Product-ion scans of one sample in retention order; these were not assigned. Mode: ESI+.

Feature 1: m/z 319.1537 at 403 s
135.0804 8
147.0803 8
157.1011 7
171.1169 8
173.0961 6
185.0963 7
185.1326 8
195.1166 7
199.1116 18
213.0909 7
213.1273 24
215.9828 22
217.1224 7
227.1066 9
227.1427 12
231.1016 7
231.1374 9
231.9951 15
237.1273 6
239.1428 9
241.1221 48
245.1173 8
245.1536 6
250.0058 10
255.0109 10
255.1378 51
257.1535 10
259.0963 22
259.1326 33
273.1122 6
273.1483 26
283.1325 20
287.1272 9
301.1431 100
301.1782 7
319.1527 91

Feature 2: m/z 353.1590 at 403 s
109.0652 22
163.0752 20
171.1165 21
173.0963 27
175.0754 22
177.0910 21
187.1119 24
191.1069 21
201.0911 29
205.0860 23
205.1222 20
215.1064 48
218.8307 57
219.1012 29
229.0856 22
229.1222 41
233.1171 42
243.1016 34
247.0966 27
247.1329 46
257.1170 34
261.1125 39
275.1276 62
279.1223 27
289.1426 35
293.1018 26
293.1377 54
303.1228 37
307.1169 20
307.1517 38
317.1383 25
317.1746 22
321.1321 52
335.1481 58
335.1842 28
353.1561 100

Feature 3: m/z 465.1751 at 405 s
107.0857 8
109.0650 9
213.0909 8
217.0860 8
229.1223 8
239.1065 10
267.1019 9
299.1281 10
323.1272 11
325.1435 8
327.1225 9
341.1377 12
341.1742 9
345.1329 11
355.1172 10
355.1538 13
359.1485 13
369.1334 12
369.1691 13
373.1282 11
373.1649 9
383.1487 9
387.1431 21
387.1793 9
401.1595 12
401.1956 12
405.1534 10
415.1382 14
415.1745 10
419.1689 12
429.1900 8
433.1489 15
433.1862 11
447.1646 14
447.2010 14
465.1731 100

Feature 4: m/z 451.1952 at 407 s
241.1223 15
243.1382 15
271.0963 16
281.1175 17
285.1479 21
299.1279 18
313.1068 19
313.1432 20
327.1226 21
327.1589 22
331.1541 16
341.1016 16
341.1384 16
345.1332 19
345.1695 17
355.1528 27
359.1118 22
359.1488 20
369.1333 16
373.1271 23
373.1638 30
383.1489 17
387.1435 29
387.1789 28
391.1390 19
391.1757 21
401.1227 16
401.1591 26
405.1541 20
405.1904 22
415.1743 21
419.1334 24
419.1671 29
433.1492 24
433.1857 34
451.1942 100

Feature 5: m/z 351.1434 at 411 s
173.0962 8
185.0959 9
185.1325 9
187.1113 8
189.0911 11
199.1116 12
203.1065 11
213.0910 12
213.1275 10
217.1223 11
227.1064 8
231.1015 21
231.1377 12
241.1225 8
245.1175 17
245.1540 10
255.1376 10
259.0965 18
259.1326 15
263.1279 8
273.1120 15
273.1485 16
287.1276 12
287.1638 12
291.1213 21
291.1580 13
301.1060 9
301.1429 9
305.1371 18
305.1739 11
315.1585 13
319.1162 18
319.1520 12
333.1331 21
333.1689 28
351.1414 100

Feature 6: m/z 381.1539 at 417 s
173.0957 13
187.1117 13
201.0910 15
205.0861 14
215.1068 23
217.1224 14
220.9452 17
229.1221 15
243.1013 23
243.1386 17
257.1175 15
261.1123 19
271.0964 18
271.1330 15
275.1276 23
285.1113 16
285.1488 15
289.1066 18
289.1423 14
303.1223 30
303.1573 21
317.1389 18
317.1745 16
321.1324 27
321.1673 15
331.1175 19
331.1527 18
335.1488 19
335.1844 16
345.1324 13
345.1697 15
349.1275 36
349.1637 17
363.1418 29
363.1794 30
381.1523 100

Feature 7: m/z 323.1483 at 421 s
107.0860 8
109.0651 9
123.0806 8
145.1012 8
157.1010 9
159.1169 8
161.0960 11
169.0863 10
171.1166 9
173.1321 8
175.0756 10
175.1114 9
177.0913 8
185.0962 10
189.0912 11
189.1278 8
199.1118 10
203.1067 17
217.0859 9
217.1223 17
227.1064 10
231.1018 19
231.1383 9
235.1325 8
245.1172 27
249.1119 8
259.0977 10
259.1323 12
263.0926 11
263.1274 26
273.1121 17
277.1432 18
291.1225 22
305.1376 27
305.1739 15
323.1470 100

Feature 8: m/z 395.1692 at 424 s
135.0805 15
187.1116 16
201.0905 20
213.1273 17
215.1069 26
229.0859 17
229.1223 27
239.1064 21
243.1017 29
243.1380 19
257.1169 25
261.1125 18
271.0962 17
271.1326 26
275.1274 24
285.1122 28
289.1065 17
289.1434 26
299.1273 27
299.1635 20
303.1226 23
303.1588 19
317.1379 49
317.1729 21
321.1331 16
331.1540 28
335.1120 15
335.1482 31
345.1331 36
345.1699 17
349.1647 30
359.1489 22
363.1429 42
377.1589 50
377.1960 22
395.1679 100

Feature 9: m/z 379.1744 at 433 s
109.0650 12
157.1011 12
173.0959 12
199.1115 16
213.0905 15
213.1276 14
215.1068 15
217.1224 13
227.1064 18
229.1221 13
231.1012 15
241.1217 25
245.1176 17
255.1013 12
255.1379 20
259.1327 25
269.1173 18
269.1534 14
273.1115 16
273.1479 21
283.1322 16
287.1269 24
301.1070 14
301.1432 37
305.1369 13
315.1584 19
319.1179 14
319.1534 34
329.1384 22
333.1695 21
343.1535 14
347.1111 16
347.1482 30
361.1638 40
361.2005 13
379.1735 100

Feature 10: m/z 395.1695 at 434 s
109.0651 14
161.0960 13
187.1117 14
211.1116 14
215.1063 20
220.9530 25
229.1224 26
239.1068 17
243.1013 22
243.1384 19
257.1170 28
261.1121 14
271.0965 15
271.1327 23
275.1274 25
285.1125 21
285.1484 16
289.1434 18
299.1283 26
303.1221 21
303.1589 17
317.1384 37
317.1743 20
321.1333 14
331.1180 15
331.1532 21
335.1479 25
345.1333 34
345.1695 16
349.1632 22
359.1855 18
363.1433 32
363.1801 16
377.1591 36
377.1960 24
395.1682 100

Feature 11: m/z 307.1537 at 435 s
83.0496 9
119.0854 9
145.1010 12
159.0806 12
159.1168 14
161.0960 11
173.0961 15
173.1322 11
175.1113 9
177.0908 16
187.1117 20
191.1066 10
201.0908 14
201.1276 17
203.1061 9
205.0854 9
205.1229 11
215.1068 17
219.1018 15
219.1377 12
220.9530 9
229.0861 11
229.1222 27
233.1171 18
243.1377 14
247.0967 18
247.1329 36
257.1173 12
261.1135 9
261.1487 26
275.0909 13
275.1270 27
289.1063 12
289.1434 33
289.1801 19
307.1521 100

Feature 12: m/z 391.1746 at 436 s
83.0497 7
149.0231 8
173.0959 6
211.1118 9
215.1067 6
220.9475 12
225.1271 7
227.1067 8
239.1064 9
243.1011 7
253.1227 11
257.1166 7
267.1020 8
267.1377 9
271.0964 9
271.1325 10
281.1171 9
285.1120 7
285.1474 15
295.1324 9
299.1281 13
313.1433 20
317.1378 9
327.1587 9
331.1165 15
331.1526 18
341.1381 8
345.1328 7
345.1691 14
355.1539 7
359.1119 8
359.1483 19
373.1279 7
373.1640 18
373.2014 13
391.1731 100

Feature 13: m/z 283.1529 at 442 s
101.0601 11
107.0858 14
109.0652 13
121.1014 12
123.0807 30
135.0806 13
137.0962 14
145.1010 13
149.0962 15
163.0754 17
163.1116 18
173.0956 14
177.0908 20
181.0858 12
187.1117 24
191.0700 19
191.1064 24
205.0860 12
205.1225 34
209.0810 13
209.1170 14
215.1070 12
216.8110 23
216.8244 28
219.1015 18
219.1378 16
223.0967 18
223.1116 13
223.1331 30
223.1479 11
233.1173 30
251.0915 20
251.1278 40
255.1377 11
265.1440 22
283.1519 100

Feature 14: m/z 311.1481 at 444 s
85.0653 10
107.0858 14
109.0652 11
119.0858 13
145.1013 12
163.0754 22
167.0704 10
173.0962 13
173.1325 10
177.0914 10
187.1119 14
191.0707 12
191.1070 27
201.0910 12
205.0858 15
205.1226 24
215.1077 100
219.1012 29
233.1173 33
233.1537 20
237.1125 11
247.0968 13
247.1332 13
251.0916 13
251.1068 16
251.1280 31
261.1129 22
261.1487 16
265.1221 10
265.1435 18
275.1641 10
279.1225 44
279.1592 12
293.1381 23
293.1745 17
311.1473 57

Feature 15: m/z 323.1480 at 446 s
123.0806 9
133.1012 7
161.0959 8
171.1172 7
175.0753 8
175.1118 8
185.0959 7
189.0911 10
199.1114 7
203.1066 16
213.0909 7
217.0855 10
217.1226 17
227.1062 10
231.1016 17
231.1376 9
235.1326 9
245.1172 20
245.1540 11
249.1120 10
259.1325 8
259.1691 7
263.0922 7
263.1280 24
263.1637 10
273.1117 13
273.1484 7
277.1436 15
277.1797 7
287.1274 9
287.1641 10
291.1219 24
291.1584 7
305.1380 16
305.1750 20
323.1469 100

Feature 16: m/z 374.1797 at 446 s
69.0706 36
74.0971 36
95.0496 32
115.0757 36
119.0858 42
123.0809 43
125.0961 42
127.0755 35
141.0540 30
177.0909 43
179.1062 35
185.0951 34
187.0753 33
187.1118 40
205.0855 71
219.1020 34
229.1226 38
237.1118 33
247.0969 58
265.1068 65
275.1275 36
279.1218 63
293.1011 39
297.1331 84
307.1158 33
307.1530 33
325.1278 100
325.1639 68
333.1324 49
333.1675 38
339.1436 33
339.1795 62
356.1558 36
356.1884 39
357.1531 77
357.1900 41

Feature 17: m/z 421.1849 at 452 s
95.0497 8
109.0651 8
119.0858 8
215.1068 10
220.9416 12
220.9584 9
227.1068 10
241.1225 12
255.1015 9
255.1376 9
257.1170 8
259.1328 7
269.1173 11
283.1335 14
297.1125 9
297.1484 13
301.1436 9
311.1279 10
315.1582 15
325.1432 12
325.1795 7
329.1375 16
343.1539 22
343.1900 9
347.1472 7
357.1691 8
361.1278 10
361.1652 17
371.1477 17
375.1802 12
389.1234 9
389.1588 19
403.1381 7
403.1749 19
403.2112 13
421.1834 100

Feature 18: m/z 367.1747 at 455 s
135.0801 12
159.1164 12
187.0749 11
187.1111 14
191.1063 13
201.0903 12
205.1215 12
215.1067 19
217.8743 33
229.0853 11
229.1221 29
243.1015 15
243.1382 16
247.1329 20
257.1170 24
261.1112 13
261.1491 16
271.1327 16
275.0905 13
275.1274 23
289.1064 13
289.1433 27
293.1368 11
303.1230 15
303.1590 18
307.1155 12
307.1526 19
317.1384 20
317.1736 11
321.1667 15
331.1528 13
335.1108 11
335.1476 28
349.1645 33
349.1996 14
367.1722 100

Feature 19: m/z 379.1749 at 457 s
107.0859 10
161.0962 11
171.1168 10
199.1117 12
215.1067 12
217.1224 13
220.9590 12
227.1065 12
231.1021 12
241.1222 17
245.1170 12
255.1381 14
259.1328 19
269.1169 13
269.1534 10
273.1112 15
273.1484 18
283.1331 11
287.1275 25
287.1639 12
301.1429 26
305.1377 15
315.1225 12
315.1585 18
319.1174 14
319.1532 25
329.1381 19
329.1735 13
333.1333 10
333.1690 13
347.1112 11
347.1477 32
347.1843 17
361.1639 28
361.1995 17
379.1733 100

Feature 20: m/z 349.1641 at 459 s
83.0495 7
157.1010 10
159.1166 7
171.1167 7
191.1065 7
197.1325 8
201.0906 8
201.1272 7
203.1067 7
211.1114 8
215.1068 13
215.1426 7
225.1270 8
229.0862 9
229.1222 19
243.1012 10
243.1379 20
253.1219 9
257.1176 13
257.1529 13
261.1478 9
271.1326 21
275.1282 9
285.1118 7
285.1476 12
289.1066 9
289.1426 19
299.1273 11
303.1219 8
303.1580 19
313.1792 8
317.1013 8
317.1369 15
331.1530 23
331.1890 20
349.1627 100

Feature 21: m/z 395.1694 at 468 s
123.0806 15
173.0964 16
215.1068 18
219.1016 15
220.9543 34
229.1224 16
243.1020 23
243.1381 20
257.1167 24
257.1538 16
271.0967 16
271.1328 17
271.1696 15
275.1276 18
285.1122 26
285.1486 20
289.1433 22
299.1643 19
303.1225 29
303.1591 16
313.1434 18
317.1384 32
317.1752 18
331.1170 15
331.1541 18
335.1487 21
345.1335 25
345.1702 25
349.1644 19
359.1483 15
359.1852 15
363.1434 41
363.1802 19
377.1567 27
377.1956 23
395.1673 100

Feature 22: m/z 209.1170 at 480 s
57.0706 8
71.0498 6
79.0549 4
81.0705 5
84.9602 7
93.0703 5
95.0495 5
95.0859 5
97.0652 4
107.0858 8
109.0651 4
111.0443 99
117.9597 8
121.1013 13
123.1170 9
125.0598 100
135.0804 7
135.1168 12
136.0644 5
145.0696 7
145.1011 5
149.0961 12
149.1324 7
151.1115 10
154.0750 6
163.1117 32
163.1479 6
168.0856 7
173.1324 4
177.0551 8
177.0907 7
181.1223 9
191.1063 10
191.1430 8
209.1171 54

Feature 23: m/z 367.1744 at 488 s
109.0650 11
121.1012 10
147.0803 9
173.0959 11
187.1115 13
189.0910 11
201.0908 10
201.1273 9
203.1064 11
205.1224 9
215.1065 12
219.1015 9
229.1223 16
233.1173 12
243.1374 10
247.0967 11
247.1327 14
257.1166 13
261.1120 12
261.1483 11
271.1329 13
275.1276 20
289.1428 24
303.1223 13
303.1582 10
307.1527 24
317.1384 16
317.1740 12
321.1678 17
331.1903 11
335.1484 23
335.1843 9
349.1219 12
349.1621 17
349.2012 13
367.1729 100

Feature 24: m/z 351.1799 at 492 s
95.0859 5
123.0806 6
135.0802 4
171.1165 5
175.1119 5
203.1067 5
213.1272 7
217.1216 6
219.8546 13
227.1061 5
227.1427 5
231.1022 7
231.1378 7
241.1224 7
245.1169 7
245.1535 6
255.1376 6
259.0964 5
259.1325 10
273.1120 6
273.1481 13
277.1076 6
277.1432 5
287.1275 6
287.1636 7
291.1226 6
291.1591 10
301.1435 8
305.1739 6
315.1572 7
319.1166 7
319.1533 13
333.1327 5
333.1691 14
333.2045 6
351.1781 100

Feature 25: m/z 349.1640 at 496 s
83.0495 8
119.0854 9
151.0750 9
171.1164 9
173.0959 9
183.1164 9
187.1113 10
201.1267 9
203.1061 9
215.1064 11
225.1270 9
229.1220 18
229.1583 9
239.1061 10
243.1012 9
243.1380 19
257.1176 14
257.1534 13
271.1326 22
271.1685 10
275.1283 11
275.1634 10
285.1480 11
285.1841 10
289.1430 26
289.1792 11
299.1270 11
299.1633 11
303.1586 21
303.1944 10
313.1789 10
317.1379 28
317.1737 15
331.1534 25
331.1892 25
349.1622 100

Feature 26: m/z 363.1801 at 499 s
95.0859 8
107.0859 10
133.1012 8
157.1012 9
171.1170 10
173.0962 8
183.1171 8
187.1117 10
201.1274 8
211.1118 10
215.1066 9
216.9354 23
216.9489 15
217.1223 8
225.1269 12
229.1220 10
239.1430 9
243.1009 13
243.1380 18
257.1541 18
267.1377 8
271.1335 13
271.1695 9
285.1487 22
289.1430 10
299.1638 10
303.1221 10
303.1584 25
313.1434 13
317.1743 16
327.1584 10
331.1169 10
331.1534 23
345.1689 26
345.2061 9
363.1786 100

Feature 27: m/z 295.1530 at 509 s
95.0860 5
107.0858 7
119.0858 5
121.1013 6
123.0805 6
133.1012 5
135.0804 5
137.0961 5
147.1167 8
151.0753 6
157.1011 5
161.0962 6
171.1169 6
175.1113 9
175.1482 5
189.1275 5
203.1063 12
207.1379 5
217.1221 14
217.1585 7
220.9416 5
220.9585 7
221.1170 7
231.1013 5
235.0965 6
235.1112 5
235.1328 16
235.1693 7
245.1170 9
245.1532 6
249.1487 6
263.1272 12
263.1637 11
277.1433 9
277.1794 12
295.1516 100

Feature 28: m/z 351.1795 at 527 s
95.0860 8
107.0858 9
109.1013 7
119.0855 6
121.1014 6
133.1012 6
171.1167 6
173.0960 6
185.1323 6
189.1273 6
191.1064 6
199.1480 6
203.1062 7
213.1277 9
217.1217 7
220.9496 10
231.1015 5
231.1378 9
241.1219 8
245.1175 9
245.1537 7
259.1333 11
273.1484 16
277.1427 7
287.1272 8
287.1645 6
291.1223 6
291.1578 15
301.1430 9
305.1740 7
315.1942 6
319.1536 20
319.1903 7
333.1688 13
333.2059 13
351.1780 100

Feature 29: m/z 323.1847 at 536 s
81.0705 8
93.0702 5
95.0860 8
107.0858 6
109.0650 5
109.1013 6
113.0962 6
121.1012 6
123.0805 6
133.1010 7
135.1167 5
145.1008 5
147.0803 5
161.0959 5
175.1116 7
189.1271 5
203.1071 9
207.1014 5
217.1219 7
231.1381 9
245.1165 5
245.1536 11
259.1325 5
259.1690 5
263.1290 8
263.1643 12
273.1485 7
273.1848 5
277.1797 7
287.1637 5
291.1213 6
291.1594 13
291.1954 6
305.1742 11
305.2105 6
323.1828 100

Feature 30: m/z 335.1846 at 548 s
81.0704 7
95.0859 6
107.0858 7
109.1014 9
119.0860 9
133.1012 7
135.0804 8
147.1167 7
149.0963 6
159.1170 7
171.1168 7
173.0961 6
173.1325 7
185.1536 19
191.1066 7
197.1319 7
201.1274 6
215.1064 6
215.1432 11
220.9587 11
225.1271 6
229.1585 8
239.1428 7
243.1379 13
257.1533 15
261.1483 9
271.1695 6
275.1273 7
275.1641 18
285.1478 10
289.1791 17
303.1592 17
303.1956 10
317.1739 16
317.2103 17
335.1836 100

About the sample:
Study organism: Synechococcus and Environmental
MS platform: Q-Exactive HF
Preparation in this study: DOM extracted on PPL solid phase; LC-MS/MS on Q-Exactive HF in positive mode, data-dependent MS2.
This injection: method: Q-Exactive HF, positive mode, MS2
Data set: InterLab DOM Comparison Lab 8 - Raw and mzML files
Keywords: InterLab DOM Samples
